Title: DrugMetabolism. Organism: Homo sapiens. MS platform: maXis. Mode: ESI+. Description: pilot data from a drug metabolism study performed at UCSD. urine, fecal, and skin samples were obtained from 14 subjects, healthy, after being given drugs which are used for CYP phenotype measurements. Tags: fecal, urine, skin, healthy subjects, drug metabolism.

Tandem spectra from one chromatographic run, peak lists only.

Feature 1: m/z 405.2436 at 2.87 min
<peaks>
[80.930:10]
[177.108:6]
[202.980:6]
[213.101:8]
[230.097:6]
[231.109:8]
[255.187:7]
[262.919:6]
[316.971:6]
[342.939:5]
[342.981:7]
[358.917:9]
[378.901:7]
[381.088:10]
[392.874:7]
[405.247:100]
</peaks>

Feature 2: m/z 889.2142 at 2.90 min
<peaks>
[120.082:50]
[212.105:50]
[235.108:47]
[331.133:35]
[342.136:47]
[354.137:36]
[527.202:54]
[549.830:55]
[727.889:36]
[756.406:78]
[770.868:74]
[772.011:37]
[797.173:41]
[797.349:41]
[822.435:42]
[841.008:100]
[871.119:37]
[884.607:48]
[886.016:43]
[886.920:40]
[887.324:37]
[889.217:49]
</peaks>

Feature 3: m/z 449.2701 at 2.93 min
<peaks>
[178.116:4]
[189.056:3]
[190.056:3]
[274.144:17]
[275.134:8]
[282.930:4]
[307.955:4]
[336.164:3]
[338.090:3]
[339.193:4]
[349.005:3]
[368.016:3]
[381.935:3]
[382.012:4]
[391.049:3]
[393.182:4]
[403.185:3]
[412.902:5]
[423.142:3]
[447.213:4]
[447.276:3]
[449.270:100]
</peaks>

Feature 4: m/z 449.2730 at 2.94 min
<peaks>
[82.944:8]
[189.060:6]
[235.163:5]
[237.087:5]
[259.173:8]
[264.961:6]
[272.209:7]
[274.134:6]
[276.161:7]
[338.973:5]
[342.950:5]
[354.977:8]
[363.977:10]
[388.882:8]
[398.066:14]
[404.994:6]
[408.897:9]
[447.257:15]
[449.272:100]
</peaks>

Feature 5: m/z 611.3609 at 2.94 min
<peaks>
[136.077:8]
[217.144:10]
[237.091:7]
[248.903:15]
[299.145:14]
[355.046:8]
[359.154:12]
[410.922:11]
[467.238:7]
[470.806:6]
[488.987:9]
[513.016:5]
[527.242:9]
[546.828:7]
[550.029:6]
[555.169:12]
[574.267:9]
[608.223:7]
[608.331:6]
[611.355:100]
</peaks>

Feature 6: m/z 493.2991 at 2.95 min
<peaks>
[133.983:5]
[193.032:6]
[226.945:6]
[235.049:6]
[252.089:4]
[259.011:5]
[269.130:6]
[296.859:4]
[315.159:4]
[320.130:11]
[328.924:4]
[355.008:5]
[374.752:5]
[377.106:4]
[389.146:6]
[390.149:5]
[408.965:5]
[417.129:4]
[424.147:3]
[430.978:4]
[439.150:5]
[493.301:100]
</peaks>

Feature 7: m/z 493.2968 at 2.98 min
<peaks>
[104.997:4]
[178.114:6]
[179.948:7]
[193.036:8]
[228.907:6]
[237.055:6]
[317.253:6]
[323.876:4]
[340.894:5]
[344.069:5]
[374.808:5]
[374.938:3]
[385.959:5]
[387.183:6]
[432.136:6]
[437.113:6]
[449.430:4]
[450.452:5]
[458.146:5]
[475.274:4]
[491.324:5]
[493.297:100]
</peaks>

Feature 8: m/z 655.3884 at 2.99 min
<peaks>
[160.948:9]
[303.878:14]
[362.006:10]
[372.822:8]
[376.838:7]
[385.796:10]
[404.137:8]
[406.027:11]
[412.906:9]
[424.859:7]
[436.838:12]
[486.886:10]
[500.826:7]
[516.824:13]
[523.315:8]
[533.013:8]
[549.983:7]
[570.881:7]
[571.009:13]
[611.062:9]
[622.033:9]
[655.385:100]
</peaks>

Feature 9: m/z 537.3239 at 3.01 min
<peaks>
[122.933:6]
[217.127:6]
[253.044:6]
[282.976:5]
[336.952:7]
[341.938:4]
[347.223:8]
[365.232:10]
[367.075:5]
[379.244:4]
[388.977:7]
[450.951:3]
[467.003:5]
[467.197:4]
[472.194:7]
[490.158:4]
[516.993:5]
[521.075:6]
[535.314:17]
[537.322:100]
</peaks>

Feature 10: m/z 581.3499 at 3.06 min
<peaks>
[83.020:9]
[136.072:9]
[140.069:12]
[312.031:9]
[337.195:6]
[357.095:12]
[393.072:7]
[416.928:7]
[442.185:10]
[443.256:5]
[445.479:5]
[449.104:6]
[465.958:9]
[474.815:6]
[480.877:9]
[535.208:9]
[537.034:9]
[579.365:17]
[581.350:100]
</peaks>

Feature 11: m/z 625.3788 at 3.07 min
<peaks>
[455.986:2]
[540.007:7]
[558.011:2]
[622.027:100]
[623.030:29]
[625.377:11]
</peaks>

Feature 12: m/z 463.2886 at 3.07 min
<peaks>
[139.146:8]
[161.126:8]
[165.989:8]
[175.075:10]
[203.065:9]
[226.051:11]
[287.122:6]
[288.157:37]
[290.158:11]
[309.189:7]
[319.247:12]
[325.901:16]
[342.915:6]
[346.945:6]
[393.897:9]
[408.818:6]
[429.213:7]
[440.810:9]
[443.143:10]
[463.287:100]
</peaks>
